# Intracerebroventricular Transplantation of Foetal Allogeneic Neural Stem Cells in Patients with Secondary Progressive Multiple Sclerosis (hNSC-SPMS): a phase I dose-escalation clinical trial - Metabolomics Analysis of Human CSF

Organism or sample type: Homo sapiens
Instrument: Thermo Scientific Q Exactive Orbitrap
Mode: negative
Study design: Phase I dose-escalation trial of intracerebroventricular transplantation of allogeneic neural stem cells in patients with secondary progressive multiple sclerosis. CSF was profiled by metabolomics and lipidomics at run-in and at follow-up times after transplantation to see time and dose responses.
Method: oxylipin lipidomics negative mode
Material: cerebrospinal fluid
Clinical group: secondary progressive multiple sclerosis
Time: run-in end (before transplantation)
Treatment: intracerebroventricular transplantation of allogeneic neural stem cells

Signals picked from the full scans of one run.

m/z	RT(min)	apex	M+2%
714.628	0.62	2.5e5	-
726.653	0.62	2.5e5	-
544.745	0.62	1.9e5	-
266.864	0.63	2.7e5	-
149.949	0.63	2.2e5	-
270.980	0.63	1.9e5	-
766.551	0.63	1.4e5	-
302.847	0.63	1.4e5	-
708.592	0.63	3.2e5	-
264.867	0.63	3.1e5	-
206.908	0.63	2.9e5	-
332.855	0.63	2.6e5	-
342.913	0.63	2.5e5	-
754.526	0.63	2.4e5	-
282.958	0.63	2.1e5	-
244.888	0.63	2.1e5	-
176.900	0.63	2.1e5	-
208.905	0.63	2.1e5	-
774.583	0.63	1.8e5	-
574.749	0.63	1.6e5	-
652.630	0.63	1.5e5	-
546.694	0.63	1.4e5	-
692.663	0.63	1.2e5	-
614.682	0.63	1.2e5	-
584.777	0.63	1.1e5	-
704.599	0.64	2.9e5	-
476.757	0.64	2.9e5	-
213.049	0.64	2.8e5	-
408.770	0.64	2.8e5	-
236.856	0.64	2.8e5	-
388.846	0.64	2.6e5	-
594.625	0.64	2.4e5	-
644.643	0.64	2.3e5	-
292.818	0.64	2.3e5	-
594.672	0.64	2.3e5	-
516.789	0.64	2.3e5	-
274.926	0.64	2.3e5	-
764.554	0.64	2.2e5	-
398.875	0.64	2.0e5	-
400.872	0.64	2.0e5	-
294.815	0.64	2.0e5	-
606.652	0.64	2.0e5	-
480.705	0.64	1.9e5	-
214.970	0.64	1.8e5	-
350.811	0.64	1.7e5	-
548.692	0.64	1.7e5	-
292.853	0.64	1.7e5	-
632.707	0.64	1.6e5	-
164.909	0.64	1.5e5	-
604.654	0.64	1.5e5	-
315.019	0.64	1.2e5	-
262.961	0.64	1.2e5	-
268.861	0.64	1.1e5	-
390.844	0.64	3.2e5	-
526.684	0.64	3.1e5	-
596.622	0.64	2.9e5	-
120.954	0.64	2.7e5	-
260.964	0.64	2.6e5	-
756.523	0.64	2.6e5	-
642.601	0.64	2.5e5	-
478.707	0.64	2.3e5	-
506.760	0.64	2.3e5	-
264.928	0.64	2.1e5	-
536.666	0.64	2.1e5	-
624.675	0.64	2.0e5	-
538.663	0.64	2.0e5	-
257.075	0.64	2.0e5	-
296.801	0.64	1.9e5	-
468.726	0.64	1.8e5	-
586.640	0.64	1.3e5	-
634.613	0.65	2.5e5	-
324.823	0.65	2.5e5	-
663.571	0.65	2.4e5	-
147.985	0.65	2.2e5	-
598.621	0.65	2.1e5	-
566.717	0.65	2.0e5	-
652.585	0.65	2.0e5	-
508.758	0.65	1.8e5	-
352.774	0.65	1.7e5	-
448.802	0.65	1.6e5	-
326.820	0.65	1.5e5	-
504.764	0.65	1.5e5	-
392.841	0.65	1.4e5	-
599.600	0.65	2.7e5	-
700.559	0.65	2.6e5	-
254.899	0.65	2.2e5	-
466.682	0.65	2.1e5	-
662.573	0.65	2.1e5	-
518.653	0.65	2.1e5	-
252.901	0.65	1.9e5	-
633.594	0.65	1.8e5	-
249.014	0.65	1.7e5	-
322.826	0.65	1.6e5	-
247.031	0.65	1.4e5	-
657.558	0.66	3.3e5	74
744.498	0.66	3.1e5	-
595.584	0.66	2.9e5	-
472.673	0.66	2.7e5	-
622.566	0.66	2.4e5	-
702.511	0.66	2.0e5	-
672.681	0.66	2.0e5	-
626.560	0.66	1.9e5	-
524.641	0.66	1.7e5	-
260.951	0.66	1.5e5	-
530.631	0.66	3.3e5	-
683.520	0.66	3.1e5	-
624.563	0.66	2.9e5	-
748.491	0.66	2.6e5	-
644.554	0.66	2.6e5	-
741.482	0.66	2.4e5	-
590.589	0.66	2.3e5	-
340.737	0.66	2.2e5	-
556.763	0.66	2.1e5	-
642.556	0.66	1.9e5	-
423.074	0.66	1.8e5	-
574.110	0.66	1.8e5	-
410.721	0.66	1.8e5	-
653.543	0.67	3.2e5	-
670.685	0.67	3.0e5	-
492.814	0.67	2.9e5	-
763.447	0.67	2.8e5	-
194.972	0.67	2.6e5	-
614.722	0.67	2.4e5	-
686.493	0.67	2.3e5	-
692.528	0.67	2.3e5	-
651.547	0.67	2.3e5	-
630.533	0.67	2.2e5	-
593.565	0.67	2.2e5	-
185.981	0.67	2.1e5	-
316.791	0.67	2.1e5	-
134.882	0.67	2.0e5	-
597.558	0.67	2.0e5	-
258.832	0.67	1.8e5	-
400.738	0.67	1.7e5	-
647.129	0.67	1.6e5	-
314.794	0.68	3.2e5	-
246.806	0.68	3.0e5	-
514.613	0.68	2.9e5	-
624.585	0.68	2.9e5	-
634.569	0.68	2.6e5	-
596.582	0.68	2.6e5	-
108.901	0.68	2.5e5	-
292.807	0.68	2.4e5	-
262.976	0.68	2.1e5	-
592.587	0.68	2.0e5	-
244.809	0.68	2.0e5	-
698.474	0.68	1.9e5	-
412.718	0.68	1.9e5	-
248.978	0.68	1.7e5	-
770.459	0.68	1.5e5	-
110.898	0.68	1.4e5	-
708.481	0.68	3.3e5	-
320.935	0.68	3.2e5	-
690.485	0.68	2.8e5	-
304.765	0.68	2.7e5	-
464.642	0.68	2.5e5	-
226.816	0.68	2.5e5	-
705.489	0.68	2.4e5	-
681.525	0.68	2.3e5	-
248.803	0.68	2.2e5	-
380.890	0.68	2.2e5	-
672.604	0.68	2.2e5	-
658.512	0.68	2.2e5	-
436.776	0.68	2.1e5	-
593.587	0.68	2.1e5	-
728.644	0.68	2.0e5	-
745.449	0.68	1.9e5	-
730.640	0.68	1.8e5	-
352.762	0.68	1.6e5	-
456.654	0.69	3.3e5	-
588.571	0.69	3.3e5	-
269.262	0.69	3.1e5	-
256.835	0.69	3.0e5	-
657.514	0.69	3.0e5	-
656.515	0.69	2.9e5	-
404.687	0.69	2.6e5	-
346.728	0.69	2.5e5	-
215.362	0.69	2.4e5	-
306.763	0.69	2.2e5	-
674.600	0.69	2.2e5	-
659.511	0.69	2.1e5	-
271.264	0.69	2.0e5	-
112.922	0.69	2.0e5	-
267.260	0.69	2.0e5	-
640.515	0.69	2.0e5	-
600.553	0.69	1.9e5	-
732.559	0.69	1.9e5	-
582.600	0.69	1.8e5	-
624.737	0.69	1.7e5	-
312.797	0.69	1.6e5	-
524.598	0.69	1.3e5	-
754.436	0.69	1.2e5	-
632.529	0.69	3.3e5	-
582.556	0.69	3.2e5	-
638.518	0.69	3.1e5	-
625.561	0.69	3.0e5	-
655.516	0.69	2.5e5	-
707.485	0.69	2.5e5	-
254.838	0.69	2.2e5	-
398.695	0.69	2.2e5	-
773.429	0.69	2.0e5	-
625.539	0.69	1.9e5	-
750.440	0.69	1.9e5	-
645.131	0.69	1.9e5	-
775.428	0.69	1.7e5	-
646.552	0.69	1.6e5	-
682.545	0.69	1.3e5	-
572.572	0.70	3.2e5	-
186.941	0.70	2.8e5	-
616.643	0.70	2.8e5	-
672.515	0.70	2.7e5	-
587.574	0.70	2.4e5	-
645.533	0.70	2.2e5	-
752.437	0.70	2.1e5	-
219.045	0.70	1.9e5	-
688.489	0.70	1.7e5	-
552.694	0.70	1.6e5	-
144.966	0.70	1.5e5	-
162.995	0.70	1.4e5	-
224.979	0.70	3.3e5	-
767.439	0.70	3.2e5	-
554.691	0.70	3.0e5	-
111.007	0.70	2.9e5	-
440.770	0.70	2.8e5	-
598.557	0.70	2.7e5	-
185.993	0.70	2.6e5	-
237.002	0.70	2.6e5	-
742.453	0.70	2.5e5	-
191.055	0.70	2.3e5	-
706.484	0.70	2.3e5	-
599.555	0.70	2.1e5	-
144.954	0.70	1.9e5	-
272.992	0.70	1.8e5	-
368.861	0.70	1.5e5	-
626.671	0.70	1.2e5	-
612.725	0.71	3.1e5	-
279.039	0.71	3.1e5	-
612.649	0.71	2.9e5	-
744.451	0.71	2.9e5	-
572.112	0.71	2.9e5	-
564.719	0.71	2.1e5	-
501.087	0.71	2.1e5	-
746.448	0.71	1.8e5	-
328.919	0.71	1.8e5	-
266.894	0.71	1.8e5	-
494.735	0.71	1.7e5	-
446.805	0.71	1.5e5	-
468.726	0.71	1.4e5	-
162.977	0.71	1.3e5	-
275.054	0.71	2.6e5	-
222.999	0.71	2.5e5	-
151.025	0.71	2.1e5	-
187.037	0.71	2.0e5	-
115.039	0.71	1.8e5	-
257.076	0.71	1.7e5	-
650.633	0.71	1.7e5	-
145.013	0.71	1.6e5	-
366.864	0.71	1.5e5	-
219.033	0.71	1.5e5	-
756.523	0.71	1.2e5	-
143.034	0.72	3.0e5	-
528.725	0.72	2.4e5	-
247.044	0.72	1.8e5	-
598.710	0.72	1.8e5	-
274.926	0.72	1.7e5	-
176.900	0.72	1.7e5	-
180.059	0.72	1.5e5	-
163.024	0.72	1.4e5	-
132.055	0.72	1.4e5	-
298.887	0.72	3.3e5	-
209.066	0.72	3.0e5	-
216.012	0.72	2.9e5	-
586.683	0.72	1.9e5	-
238.931	0.72	1.8e5	-
540.752	0.72	1.8e5	-
151.060	0.72	1.5e5	-
131.034	0.72	1.5e5	-
148.051	0.72	1.5e5	-
600.707	0.72	1.5e5	-
534.716	0.72	1.4e5	-
150.066	0.73	2.0e5	-
352.774	0.73	1.3e5	-
130.943	0.73	8.6e4	-
410.732	0.73	1.0e5	-
118.050	0.73	1.0e5	-
597.558	0.73	1.0e5	-
559.593	0.73	8.2e4	-
197.022	0.74	1.6e5	-
156.894	0.74	1.2e5	-
100.932	0.74	1.1e5	-
154.061	0.75	3.1e5	-
789.469	0.75	1.4e5	-
134.882	0.75	1.0e5	-
125.034	0.75	9.5e4	-
750.441	0.75	9.2e4	-
647.129	0.75	9.0e4	-
121.039	0.75	8.0e4	-
687.491	0.75	6.7e4	-
166.834	0.75	1.3e5	-
787.471	0.75	1.1e5	-
197.031	0.75	9.0e4	-
244.809	0.75	8.8e4	-
395.096	0.75	8.4e4	-
368.861	0.75	8.2e4	-
793.462	0.75	8.0e4	-
785.474	0.75	5.3e4	-
241.012	0.76	2.7e5	-
168.835	0.76	2.3e5	-
172.829	0.76	1.6e5	-
183.015	0.76	1.2e5	-
248.803	0.76	9.3e4	-
281.036	0.76	9.2e4	-
564.781	0.76	9.0e4	-
212.020	0.76	8.3e4	-
207.051	0.76	7.2e4	-
170.832	0.76	3.3e5	-
257.819	0.76	3.2e5	-
339.898	0.76	3.0e5	-
341.895	0.76	2.7e5	-
253.843	0.76	2.3e5	-
255.840	0.76	2.3e5	-
219.845	0.76	1.3e5	-
267.944	0.76	1.3e5	-
217.866	0.76	1.2e5	-
259.816	0.76	9.6e4	-
343.892	0.76	9.6e4	-
468.691	0.76	7.8e4	-
566.779	0.76	7.6e4	-
440.846	0.76	7.5e4	-
646.132	0.76	7.2e4	-
195.050	0.77	3.3e5	-
264.781	0.77	1.5e5	-
135.894	0.77	1.5e5	-
259.023	0.77	1.5e5	-
201.034	0.77	1.3e5	-
304.765	0.77	1.1e5	-
180.066	0.77	9.7e4	-
180.859	0.77	9.2e4	-
355.893	0.77	8.1e4	-
408.735	0.77	6.7e4	-
159.844	0.77	6.6e4	-
480.639	0.77	6.2e4	-
167.833	0.77	2.3e5	-
166.835	0.77	1.3e5	-
243.931	0.77	6.9e4	-
168.017	0.77	6.5e4	-
138.970	0.77	6.3e4	-
700.651	0.77	5.1e4	-
232.988	0.78	1.9e5	-
154.868	0.78	1.9e5	-
197.516	0.78	1.8e5	-
195.524	0.78	1.5e5	-
136.032	0.78	1.3e5	-
642.691	0.78	8.2e4	-
199.509	0.78	7.8e4	-
177.859	0.78	7.3e4	-
290.088	0.78	6.7e4	-
114.933	0.78	6.7e4	-
612.533	0.78	5.6e4	-
496.615	0.78	4.5e4	-
308.099	0.78	2.9e5	-
262.784	0.78	2.2e5	-
260.787	0.78	1.5e5	-
156.865	0.78	1.1e5	-
584.733	0.78	1.1e5	-
398.695	0.78	1.1e5	-
168.831	0.78	9.2e4	-
322.740	0.78	7.2e4	-
132.899	0.78	6.9e4	-
583.668	0.78	6.4e4	-
527.706	0.78	6.3e4	-
308.906	0.78	6.2e4	-
554.574	0.78	5.9e4	-
702.648	0.78	5.7e4	-
438.657	0.78	5.0e4	-
362.724	0.78	4.6e4	-
704.645	0.78	4.3e4	-
250.954	0.79	2.9e5	-
157.862	0.79	1.6e5	-
175.839	0.79	1.6e5	-
173.842	0.79	1.6e5	-
198.097	0.79	1.6e5	-
196.096	0.79	1.3e5	-
468.815	0.79	1.3e5	-
252.951	0.79	1.2e5	-
170.847	0.79	9.1e4	-
524.777	0.79	8.8e4	-
200.098	0.79	8.2e4	-
320.743	0.79	8.1e4	-
310.903	0.79	7.5e4	-
250.947	0.79	7.4e4	-
223.918	0.79	7.3e4	-
149.934	0.79	6.9e4	-
151.873	0.79	6.3e4	-
585.665	0.79	6.3e4	-
178.858	0.79	6.2e4	-
137.891	0.79	6.1e4	-
436.660	0.79	6.1e4	-
266.778	0.79	5.8e4	-
582.735	0.79	5.6e4	-
